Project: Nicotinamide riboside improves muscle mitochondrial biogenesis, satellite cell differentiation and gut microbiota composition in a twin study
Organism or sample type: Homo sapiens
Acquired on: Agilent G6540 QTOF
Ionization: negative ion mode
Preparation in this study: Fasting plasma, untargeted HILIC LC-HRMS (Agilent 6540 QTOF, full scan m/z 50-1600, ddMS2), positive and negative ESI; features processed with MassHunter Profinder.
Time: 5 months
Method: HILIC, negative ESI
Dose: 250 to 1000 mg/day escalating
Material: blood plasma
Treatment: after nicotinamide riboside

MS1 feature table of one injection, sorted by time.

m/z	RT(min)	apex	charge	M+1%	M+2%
378.995	3.96	8.1e2	-	-	-
449.000	3.97	1.0e3	-	-	-
379.000	3.97	9.4e2	-	-	-
532.993	3.97	9.1e2	-	-	-
520.997	3.97	8.9e2	-	-	-
737.004	3.97	7.8e2	-	-	-
576.990	3.97	7.6e2	-	-	-
654.998	3.98	9.2e2	-	-	-
769.004	3.98	8.9e2	-	-	-
727.005	3.98	8.4e2	-	-	-
747.004	3.98	8.2e2	-	-	-
488.999	3.98	8.0e2	-	-	-
733.003	3.98	7.9e2	-	-	-
479.000	3.98	7.9e2	-	-	-
478.994	3.99	1.1e3	-	-	-
563.001	3.99	1.0e3	-	-	-
689.004	3.99	9.7e2	-	-	-
587.003	3.99	9.5e2	-	-	-
226.996	3.99	8.8e2	-	-	-
622.996	3.99	8.6e2	-	-	-
753.004	3.99	8.0e2	-	-	-
653.011	3.99	7.9e2	-	-	-
849.005	3.99	7.7e2	-	-	-
236.979	3.99	7.6e2	-	-	-
905.010	3.99	7.5e2	-	-	-
582.998	4.00	9.8e2	-	-	-
446.996	4.00	9.4e2	-	-	-
628.993	4.00	9.0e2	-	-	-
404.999	4.00	8.9e2	-	-	-
620.993	4.00	8.8e2	-	-	-
506.995	4.00	8.7e2	-	-	-
402.996	4.00	8.6e2	-	-	-
601.004	4.00	8.4e2	-	-	-
679.000	4.00	8.3e2	-	-	-
840.994	4.00	8.2e2	-	-	-
785.006	4.00	8.1e2	-	-	-
798.999	4.00	7.7e2	-	-	-
454.998	4.01	1.1e3	-	-	-
516.999	4.01	1.0e3	-	-	-
226.995	4.01	1.0e3	-	-	-
515.000	4.01	8.9e2	-	-	-
568.996	4.01	8.4e2	-	-	-
606.993	4.01	8.0e2	-	-	-
382.996	4.02	9.9e2	-	-	-
486.993	4.02	9.7e2	-	-	-
644.997	4.02	9.4e2	-	-	-
366.993	4.02	9.3e2	-	-	-
711.002	4.02	8.7e2	-	-	-
526.992	4.02	8.5e2	-	-	-
539.001	4.02	8.2e2	-	-	-
659.004	4.02	8.1e2	-	-	-
739.000	4.02	7.9e2	-	-	-
956.999	4.02	7.7e2	-	-	-
559.000	4.02	7.5e2	-	-	-
538.993	4.03	1.0e3	-	-	-
341.003	4.03	9.9e2	-	-	-
548.993	4.03	9.4e2	-	-	-
704.999	4.03	9.4e2	-	-	-
723.006	4.03	9.1e2	-	-	-
661.008	4.03	8.6e2	-	-	-
923.006	4.03	8.5e2	-	-	-
729.006	4.03	8.2e2	-	-	-
771.007	4.03	8.2e2	-	-	-
773.004	4.03	7.6e2	-	-	-
468.990	4.04	1.0e3	-	-	-
302.989	4.04	1.0e3	-	-	-
262.994	4.04	1.0e3	-	-	-
567.005	4.04	7.9e2	-	-	-
368.987	4.04	7.7e2	-	-	-
574.992	4.04	7.5e2	-	-	-
572.996	4.05	1.1e3	-	-	-
300.994	4.05	1.1e3	-	-	-
130.993	4.05	1.0e3	-	-	-
164.071	4.05	9.9e2	-	-	-
448.994	4.05	9.8e2	-	-	-
314.989	4.05	9.4e2	-	-	-
470.993	4.05	9.2e2	-	-	-
496.996	4.05	9.0e2	-	-	-
701.003	4.05	8.5e2	-	-	-
512.998	4.05	8.0e2	-	-	-
869.006	4.05	7.8e2	-	-	-
627.006	4.06	1.1e3	-	-	-
548.999	4.06	1.1e3	-	-	-
418.996	4.06	9.2e2	-	-	-
296.994	4.06	9.2e2	-	-	-
537.002	4.06	9.2e2	-	-	-
398.995	4.06	9.1e2	-	-	-
390.994	4.06	8.1e2	-	-	-
819.003	4.06	7.6e2	-	-	-
593.000	4.06	7.6e2	-	-	-
633.001	4.07	1.2e3	-	-	-
676.997	4.07	1.1e3	-	-	-
547.001	4.07	1.0e3	-	-	-
292.988	4.07	9.7e2	-	-	-
509.000	4.07	9.7e2	-	-	-
442.993	4.07	9.5e2	-	-	-
250.995	4.07	9.1e2	-	-	-
467.002	4.07	9.1e2	-	-	-
499.001	4.07	9.0e2	-	-	-
342.990	4.07	8.5e2	-	-	-
675.000	4.08	1.0e3	-	-	-
528.999	4.08	9.7e2	-	-	-
543.009	4.08	8.9e2	-	-	-
739.010	4.08	8.3e2	-	-	-
709.002	4.08	8.2e2	-	-	-
691.004	4.08	7.6e2	-	-	-
564.995	4.09	1.0e3	-	-	-
749.000	4.09	9.6e2	-	-	-
584.998	4.09	9.3e2	-	-	-
576.997	4.09	9.1e2	-	-	-
346.994	4.09	9.1e2	-	-	-
833.009	4.09	8.8e2	-	-	-
364.994	4.09	8.6e2	-	-	-
835.008	4.09	8.1e2	-	-	-
286.992	4.09	8.0e2	-	-	-
894.996	4.09	7.8e2	-	-	-
569.002	4.09	7.7e2	-	-	-
693.003	4.09	7.5e2	-	-	-
595.003	4.10	1.1e3	-	-	-
481.000	4.10	1.0e3	-	-	-
434.997	4.10	9.3e2	-	-	-
645.004	4.10	8.6e2	-	-	-
831.006	4.10	7.7e2	-	-	-
793.006	4.10	7.5e2	-	-	-
805.000	4.11	8.0e2	-	-	-
493.004	4.11	7.9e2	-	-	-
707.006	4.11	7.5e2	-	-	-
531.000	4.12	1.0e3	-	-	-
414.998	4.12	1.0e3	-	-	-
616.997	4.12	9.4e2	-	-	-
470.998	4.12	9.2e2	-	-	-
330.981	4.12	8.8e2	-	-	-
622.993	4.12	8.7e2	-	-	-
631.000	4.12	8.6e2	-	-	-
801.012	4.12	8.3e2	-	-	-
348.992	4.12	8.3e2	-	-	-
921.014	4.12	7.8e2	-	-	-
280.988	4.12	7.8e2	-	-	-
715.012	4.12	7.7e2	-	-	-
498.995	4.13	1.1e3	-	-	-
637.004	4.13	1.1e3	-	-	-
677.007	4.13	9.5e2	-	-	-
761.002	4.13	8.2e2	-	-	-
296.996	4.13	8.1e2	-	-	-
721.004	4.13	8.0e2	-	-	-
744.998	4.13	7.7e2	-	-	-
777.010	4.13	7.6e2	-	-	-
566.999	4.14	1.2e3	-	-	-
580.998	4.14	1.0e3	-	-	-
318.989	4.14	1.0e3	-	-	-
797.002	4.14	9.4e2	-	-	-
697.001	4.14	9.2e2	-	-	-
302.992	4.14	8.8e2	-	-	-
568.999	4.14	8.8e2	-	-	-
673.002	4.14	8.7e2	-	-	-
513.006	4.14	8.3e2	-	-	-
841.010	4.14	8.3e2	-	-	-
733.000	4.14	8.2e2	-	-	-
815.007	4.14	7.9e2	-	-	-
763.009	4.14	7.8e2	-	-	-
791.007	4.14	7.7e2	-	-	-
544.993	4.15	1.1e3	-	-	-
424.996	4.15	1.1e3	-	-	-
579.002	4.15	1.0e3	-	-	-
494.995	4.15	9.7e2	-	-	-
532.997	4.15	9.7e2	1	44	-
299.000	4.15	9.4e2	-	-	-
761.007	4.15	8.7e2	-	-	-
670.999	4.15	8.5e2	-	-	-
312.994	4.15	7.8e2	-	-	-
873.011	4.15	7.6e2	-	-	-
953.011	4.15	7.5e2	-	-	-
460.994	4.16	1.1e3	-	-	-
522.996	4.16	1.1e3	-	-	-
632.999	4.16	1.0e3	-	-	-
473.002	4.16	1.0e3	-	-	-
560.998	4.16	9.7e2	-	-	-
382.998	4.16	9.5e2	-	-	-
827.010	4.16	9.0e2	-	-	-
660.996	4.16	8.7e2	-	-	-
751.002	4.16	8.7e2	-	-	-
609.000	4.16	8.7e2	-	-	-
741.002	4.16	8.6e2	-	-	-
657.004	4.16	8.5e2	-	-	-
717.002	4.16	8.5e2	-	-	-
743.005	4.16	8.4e2	-	-	-
789.010	4.16	8.1e2	-	-	-
590.996	4.16	8.1e2	-	-	-
825.009	4.16	8.0e2	-	-	-
274.991	4.16	7.9e2	-	-	-
781.005	4.16	7.7e2	-	-	-
394.989	4.17	1.1e3	-	-	-
456.995	4.17	9.8e2	-	-	-
552.997	4.17	9.5e2	-	-	-
653.003	4.17	9.4e2	-	-	-
420.997	4.17	9.2e2	-	-	-
518.996	4.17	9.2e2	-	-	-
559.001	4.17	8.6e2	-	-	-
679.003	4.17	8.6e2	-	-	-
402.993	4.17	8.5e2	-	-	-
